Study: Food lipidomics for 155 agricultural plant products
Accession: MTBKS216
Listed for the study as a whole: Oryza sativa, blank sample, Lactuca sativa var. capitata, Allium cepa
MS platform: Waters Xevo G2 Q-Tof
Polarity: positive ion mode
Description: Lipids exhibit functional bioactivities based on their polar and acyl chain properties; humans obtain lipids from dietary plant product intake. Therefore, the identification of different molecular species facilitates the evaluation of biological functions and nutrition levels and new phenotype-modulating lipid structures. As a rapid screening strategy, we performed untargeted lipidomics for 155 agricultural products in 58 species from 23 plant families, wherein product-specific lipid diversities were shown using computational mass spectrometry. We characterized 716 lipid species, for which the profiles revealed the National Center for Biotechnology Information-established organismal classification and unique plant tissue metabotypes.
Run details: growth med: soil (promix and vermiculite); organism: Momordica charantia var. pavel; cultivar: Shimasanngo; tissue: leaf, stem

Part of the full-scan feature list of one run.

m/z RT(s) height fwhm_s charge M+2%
934.6442 244 5.0e4 6 1 18
678.5031 244 4.9e3 13 - -
840.6218 244 2.8e3 15 - -
1489.0502 244 2.4e3 15 - -
553.5016 244 2.1e3 6 - -
782.4394 244 2.1e3 15 - -
732.5508 246 6.0e4 9 1 -
690.5058 246 1.4e4 7 - -
826.5946 246 3.6e3 11 - -
554.5128 246 3.1e3 13 - -
322.7679 246 2.0e3 11 - -
808.5836 248 2.0e4 9 - -
413.7987 248 2.4e3 9 - -
770.5736 251 4.3e5 9 1 14
591.4978 251 5.8e4 9 - -
1516.1262 251 2.0e4 7 1 37
1524.1183 251 1.4e4 9 1 -
753.5474 251 8.1e3 15 - -
313.2735 251 6.5e3 7 - -
335.2589 251 5.3e3 19 - -
868.6400 251 3.2e3 9 - -
720.5519 251 2.2e3 15 - -
758.5666 253 1.2e6 9 1 12
716.5202 253 3.2e5 9 1 12
749.5300 253 3.3e4 9 - -
960.6590 253 2.9e4 6 - -
1474.0834 253 2.5e4 9 1 -
578.5205 253 2.4e4 9 - -
730.5362 253 1.6e4 9 1 -
1465.0466 253 1.4e4 11 1 44
1508.0989 253 1.0e4 13 - -
816.6194 253 5.4e3 17 1 -
1519.1193 253 4.2e3 7 1 -
1477.0903 253 3.3e3 6 - -
1473.0777 253 2.9e3 15 - -
1502.1447 253 2.1e3 12 - -
1523.0990 253 2.0e3 15 - -
1550.1368 253 2.0e3 9 - -
796.5903 255 1.4e5 13 1 17
910.6430 255 4.8e4 10 - -
744.5513 255 4.5e4 8 1 28
617.5133 255 1.6e4 8 - -
951.5846 255 1.2e4 11 - -
912.6523 255 8.3e3 8 1 -
919.5562 255 5.4e3 8 1 -
1495.0787 255 5.3e3 6 - -
816.6252 255 3.3e3 17 - -
1508.0672 255 3.0e3 19 - -
706.5406 257 5.0e3 10 - -
1447.0631 257 3.5e3 10 1 -
802.6021 257 1.8e3 17 - -
630.5070 259 1.1e5 6 1 -
579.5329 259 5.6e4 6 1 -
768.5719 259 5.6e4 10 1 -
751.5447 259 3.1e4 8 1 -
1509.1044 259 6.4e3 15 1 -
1537.1255 259 2.9e3 15 1 -
1502.0798 259 2.5e3 17 1 -
748.5819 261 1.4e4 9 - -
1535.1244 261 6.4e3 6 - -
784.5823 263 6.5e5 11 1 14
734.5671 263 8.7e4 9 1 11
742.5363 263 6.0e4 9 1 -
430.3789 263 4.5e4 9 - -
429.3713 263 1.8e4 13 - -
1568.1556 263 1.1e4 7 - -
1570.1751 263 4.0e3 7 - -
551.4226 263 2.7e3 11 - -
1528.1216 263 2.2e3 17 - -
692.5258 263 1.8e3 7 - -
772.5879 266 3.9e4 9 1 13
810.6006 266 2.4e4 9 1 8
925.5294 266 4.6e3 11 1 -
760.5832 268 1.7e5 15 1 12
718.5371 268 1.9e4 8 - -
606.5060 268 4.6e3 6 - -
907.5205 270 5.8e5 8 1 39
568.4200 270 2.3e3 17 - -
746.5684 272 1.2e4 11 1 -
906.5138 272 1.1e4 8 - -
921.4991 272 2.5e3 6 1 -
632.5240 274 8.2e4 7 1 -
798.6078 274 2.3e4 11 1 12
748.5926 276 9.5e3 8 1 13
615.4959 276 7.0e3 8 - -
744.5519 278 1.1e4 8 1 -
786.5982 280 2.0e5 11 1 15
844.6533 280 2.5e3 10 - -
773.5774 280 2.5e3 10 - -
774.6019 281 1.0e4 7 1 -
889.5093 281 7.0e3 7 - -
778.5342 281 3.7e3 41 - -
537.5336 282 1.1e4 6 - -
569.4313 284 4.6e3 11 1 9
568.4259 284 3.5e3 8 - -
907.5192 285 9.4e4 7 1 42
776.6138 285 8.0e4 7 1 11
885.5506 285 5.4e3 8 1 25
905.5743 285 2.8e3 10 1 -
996.7066 287 2.7e3 6 - -
906.5104 287 2.2e3 8 - -
608.5228 289 3.6e5 9 1 10
816.6527 289 6.0e4 9 1 15
591.4965 289 4.3e4 9 1 8
650.5651 289 1.3e4 9 1 -
335.2572 289 1.0e4 9 1 -
770.5684 289 9.5e3 9 1 -
649.5497 289 7.2e3 9 - -
622.5400 289 4.5e3 11 - -
637.5585 289 2.7e3 11 - -
812.6119 292 3.0e4 12 1 18
573.4858 292 1.7e4 11 1 9
842.5874 292 7.9e3 21 - -
634.5371 294 6.6e4 8 1 13
762.6005 294 6.8e3 15 1 -
761.6064 294 6.6e3 8 - -
617.5126 294 5.9e3 6 1 -
676.5794 294 4.2e3 10 - -
662.5698 294 2.4e3 6 - -
779.6346 294 2.2e3 7 1 -
451.3550 296 9.3e3 5 1 -
800.6433 296 5.1e3 8 - -
891.5219 298 6.0e4 6 1 40
843.5924 298 4.0e3 13 - -
869.5559 298 3.7e3 6 - -
949.5748 298 2.5e3 6 1 49
903.5605 298 2.3e3 21 - -
788.6120 299 3.4e4 13 1 -
790.6227 299 1.3e4 8 1 9
890.5112 299 5.9e3 6 - -
799.6427 299 2.9e3 6 - -
998.7203 300 3.0e3 7 1 -
762.5902 301 2.4e3 10 - -
1015.7405 301 1.8e3 4 1 -
622.5391 302 5.5e3 6 1 -
830.6671 303 1.3e4 5 1 18
499.4697 303 2.9e3 5 - -
610.5383 305 1.2e5 7 1 6
663.4513 305 5.4e4 6 1 11
680.4797 305 1.5e4 6 1 -
909.5330 305 1.0e4 7 1 32
721.5033 305 9.3e3 6 - -
313.2731 305 8.6e3 7 - -
722.5135 305 7.7e3 5 - -
593.5130 305 4.7e3 6 - -
624.5554 305 3.5e3 8 1 -
843.6013 305 2.4e3 11 - -
651.5705 305 2.1e3 9 - -
652.5829 307 8.3e3 8 - -
615.4942 307 6.1e3 7 1 -
337.2716 307 3.3e3 9 - -
551.4243 307 2.5e3 11 - -
772.5792 307 2.1e3 9 - -
925.5291 308 3.2e3 8 1 -
565.5660 309 9.8e3 6 1 -
575.5024 309 8.4e3 10 - -
838.6513 309 4.1e3 6 - -
844.6034 309 2.5e3 14 - -
759.5743 309 2.0e3 9 - -
877.6525 309 1.9e3 8 1 -
885.5502 311 5.0e4 7 1 20
804.6464 311 3.0e4 7 1 -
850.6537 311 2.4e4 9 - -
636.5542 311 2.2e4 7 1 -
814.6329 311 7.6e3 10 - -
852.6612 311 4.3e3 6 1 -
654.6011 313 4.2e4 6 1 -
974.7209 313 7.7e3 11 1 -
893.5400 316 9.4e5 10 1 37
894.6346 316 9.0e3 5 - -
1341.3126 316 2.8e3 8 2 -
894.3866 316 3.7e3 12 - -
892.5335 318 1.1e5 10 - -
570.4428 318 7.6e3 12 - -
891.5282 318 4.3e3 10 - -
938.5328 318 3.4e3 14 1 23
844.6849 320 5.3e4 9 1 -
798.5990 320 1.1e4 11 1 -
907.5227 320 6.9e3 11 1 -
682.6302 320 3.9e3 13 - -
847.6967 320 2.0e3 6 - -
619.5263 320 1.9e3 23 - -
852.6687 322 2.6e5 8 1 19
552.4307 322 3.0e4 19 1 14
886.5530 322 5.7e3 10 - -
395.3646 322 3.8e3 6 - -
786.6004 322 2.9e3 18 - -
842.5960 322 2.2e3 10 - -
612.5554 324 2.8e4 6 1 -
870.6203 324 1.2e4 18 1 -
953.5730 324 4.0e3 14 1 -
819.6709 324 2.3e3 8 - -
784.5830 324 2.3e3 34 1 -
826.6759 326 2.7e4 6 - -
668.6166 326 1.9e4 7 1 -
808.6701 326 6.1e3 9 - -
840.6534 326 5.0e3 14 - -
802.6476 326 2.3e3 17 - -
788.6120 326 1.9e3 18 - -
535.4287 328 2.3e4 14 1 11
749.6222 328 7.5e3 5 1 -
976.7345 328 5.6e3 9 - -
993.7584 328 3.4e3 5 - -
577.5177 328 2.5e3 12 - -
934.7175 328 2.0e3 7 - -
545.5058 330 6.9e3 7 - -
814.6337 330 4.8e3 16 1 26
841.6708 330 2.3e3 14 - -
757.5574 330 1.9e3 18 - -
858.6999 332 2.3e4 7 1 -
812.6153 332 6.3e3 7 1 -
638.5722 334 1.8e4 7 1 10
800.6130 334 1.2e4 11 - -
951.5956 334 2.8e3 12 1 -
893.5409 336 2.3e5 8 1 40
892.5353 336 1.9e4 10 - -
527.5026 336 4.2e3 12 - -
854.6838 339 1.1e5 8 1 18
816.6686 339 9.2e3 9 1 -
563.5023 339 5.2e3 8 - -
952.7329 339 4.2e3 11 1 -
842.6970 339 3.8e3 11 - -
551.4226 339 3.4e3 23 - -
395.3665 339 2.6e3 10 - -
682.6324 341 3.2e5 8 1 13
828.6688 341 3.5e4 6 1 18
1044.7714 341 2.4e4 11 1 30
1072.7710 341 1.5e4 8 1 -
1575.1713 341 7.7e3 8 1 81
652.6233 341 7.1e3 6 - -
740.6845 343 5.0e3 8 - -
978.7507 345 4.1e3 8 1 -
951.7273 345 3.7e3 7 - -
757.5659 345 1.8e3 16 - -
872.7174 347 6.8e4 7 1 18
826.6309 347 5.6e4 7 1 -
710.6650 347 5.3e3 7 - -
756.5519 347 5.2e3 40 1 -
977.7396 347 3.3e3 11 - -
778.5374 347 1.9e3 40 - -
887.5686 348 5.9e3 9 1 -
1000.7564 348 3.3e3 11 - -
842.6700 348 2.1e3 23 1 -
665.5849 348 2.1e3 7 - -
869.5563 349 1.0e4 7 1 -
814.6357 349 2.9e3 17 - -
1052.7780 352 2.3e4 7 1 27
830.6859 354 2.2e5 9 1 19
684.6492 354 4.0e4 8 - -
395.3662 354 1.7e4 8 1 -
401.2889 354 1.1e4 9 1 -
813.6624 354 4.2e3 11 - -
870.6147 354 3.8e3 24 - -
553.4330 354 2.7e3 12 - -
796.6510 354 1.8e3 11 1 -
666.6379 356 1.0e5 7 1 13
519.2957 356 7.7e3 9 - -
858.7241 356 2.9e3 16 - -
696.6489 358 4.2e4 8 1 10
857.7066 358 2.2e4 8 - -
1046.7869 358 1.5e4 8 - -
798.6392 358 1.3e4 8 1 20
868.6821 358 4.0e3 12 1 -
551.4238 358 1.8e3 10 - -
840.6567 360 7.1e3 16 1 -
870.6323 360 2.8e3 23 - -
1048.7857 360 2.1e3 14 - -
818.6648 360 1.9e3 16 - -
886.7330 362 1.7e4 12 1 -
589.5188 362 5.5e3 8 - -
824.6868 362 4.1e3 16 - -
980.7607 362 2.0e3 8 - -
828.6484 364 2.8e4 8 1 -
747.6065 364 2.4e4 9 1 19
782.6432 364 1.8e4 10 1 -
823.6640 364 3.7e3 16 - -
765.6210 364 3.1e3 8 - -
882.7156 364 2.4e3 12 1 -
764.6302 364 2.1e3 9 - -
871.5714 368 1.1e6 10 1 18
668.6533 368 2.6e4 7 1 -
844.7011 368 1.1e4 7 1 16
872.7170 368 2.7e3 12 - -
1072.8087 368 2.6e3 9 - -
1458.9466 370 2.7e3 10 1 -
591.5332 370 1.9e3 10 - -
710.6638 372 1.4e5 8 1 13
1022.7855 372 5.3e4 8 1 24
832.7011 372 1.0e4 8 1 19
680.6552 372 9.7e3 8 1 -
870.7026 372 1.8e3 19 - -
569.4358 374 8.6e3 20 1 -
1048.8047 374 6.7e3 14 - -
568.4280 374 3.3e3 16 - -
165.1287 374 2.6e3 12 - -
688.4950 374 1.8e3 32 - -
769.6696 376 1.4e4 8 - -
854.6658 376 1.3e4 10 1 -
900.7518 376 1.2e4 8 1 -
979.7696 376 2.0e3 12 - -
766.6534 378 5.7e3 7 1 -
842.6651 378 3.7e3 9 - -
858.7185 381 8.9e4 7 1 19
1030.7953 381 2.5e4 9 1 22
395.3650 381 5.0e3 9 - -
1460.9634 381 4.3e3 12 1 -
429.3210 381 3.1e3 7 - -
830.6634 381 2.2e3 9 - -
713.6868 383 5.6e3 7 1 -
884.7417 383 4.8e3 9 1 -
682.6701 383 3.5e3 5 - -
683.6616 383 1.9e3 7 - -
694.6696 387 3.5e4 7 1 12
724.6804 387 2.0e4 7 1 14
1024.8046 387 9.5e3 7 1 25
553.4389 389 3.6e4 18 1 8
552.4313 390 1.3e4 14 - -
856.6797 393 4.9e3 7 1 -
829.7046 393 7.1e3 6 1 -
814.6721 394 6.0e3 4 1 14
1050.8199 395 8.6e3 5 1 22
696.6854 397 9.2e3 5 1 14
782.6435 399 2.7e3 9 - -
782.6555 399 2.6e3 3 - -
1462.9767 400 3.4e3 8 1 -
738.6952 401 1.1e4 5 1 13
708.6837 401 5.0e3 5 1 -
882.6911 406 2.1e3 5 1 -
1058.8294 406 2.1e3 4 - -
720.6500 406 4.9e3 4 1 13
886.7481 409 7.8e3 5 1 24
862.6914 409 3.8e3 4 1 -
1052.8381 410 2.1e3 4 - -
749.6222 410 3.4e3 5 1 -
1464.9873 411 2.4e3 6 1 -
700.6585 411 2.5e3 4 1 -
907.2616 413 2.3e3 3 1 -
893.5394 413 1.8e3 10 1 -
906.2611 414 2.2e3 3 - -
864.6309 415 1.2e4 5 1 27
829.7034 415 2.5e3 4 1 21
722.7010 416 3.4e3 4 1 12
877.7094 420 3.1e3 5 1 -
876.7078 421 5.1e3 4 - -
872.5745 423 4.2e3 9 - -
722.6667 423 2.6e3 5 1 16
766.6459 424 6.6e3 4 1 -
857.5207 424 2.6e3 5 1 -
748.6139 424 2.0e3 4 1 -
595.4878 425 2.0e3 3 - -
855.5192 425 2.2e3 6 - -
535.4275 425 9.4e3 7 - -
864.7051 426 5.4e3 5 1 -
853.6814 428 8.7e3 5 - -
197.0809 428 3.6e3 5 - -
812.6532 428 4.3e4 5 1 17
854.6915 428 9.9e3 6 1 -
795.6277 428 7.6e3 5 1 17
698.5862 428 7.2e3 4 1 11
840.6803 428 3.8e3 5 1 -
901.5233 428 3.0e3 5 1 -
768.6681 430 2.0e3 8 - -
890.7206 432 2.9e5 5 1 22
932.7602 432 2.7e4 7 1 15
931.7488 432 2.0e4 6 - -
918.7525 432 7.8e3 7 1 37
895.6778 432 4.9e3 7 1 -
1006.8067 432 4.3e3 6 1 -
960.7647 432 4.1e3 5 - -
904.7368 432 3.1e3 8 1 14
911.6520 432 2.5e3 6 1 -
946.7753 432 2.1e3 8 - -
1020.8222 434 2.1e3 6 1 -
852.7035 436 3.2e3 6 - -
853.7202 436 1.9e3 6 - -
914.7779 437 9.6e3 5 1 17
878.7212 437 3.5e3 4 1 23
882.7450 438 2.0e3 5 1 -
840.7060 438 9.1e3 5 1 -
594.4773 438 5.4e3 8 1 -
980.2782 438 2.1e3 5 - -
651.4060 438 1.8e3 4 1 -
982.2764 438 1.8e3 4 1 -
981.2769 440 2.2e3 4 - -
866.7217 443 2.8e4 5 1 19
908.7621 443 5.0e3 5 - -
907.7545 445 2.7e3 8 - -
892.7361 448 2.6e5 6 1 22
934.7736 448 2.5e4 6 1 16
933.7642 448 2.1e4 6 - -
920.7688 448 7.3e3 6 1 23
897.6955 448 4.2e3 5 1 -
962.7804 448 3.0e3 6 1 -
872.5763 448 1.8e3 10 - -
1008.8305 449 4.6e3 16 - -
928.7952 451 2.4e3 6 1 -
854.7219 452 6.0e3 9 - -
704.6317 453 1.1e4 6 1 14
829.7035 453 4.5e3 3 1 20
880.7382 454 4.8e3 5 1 -
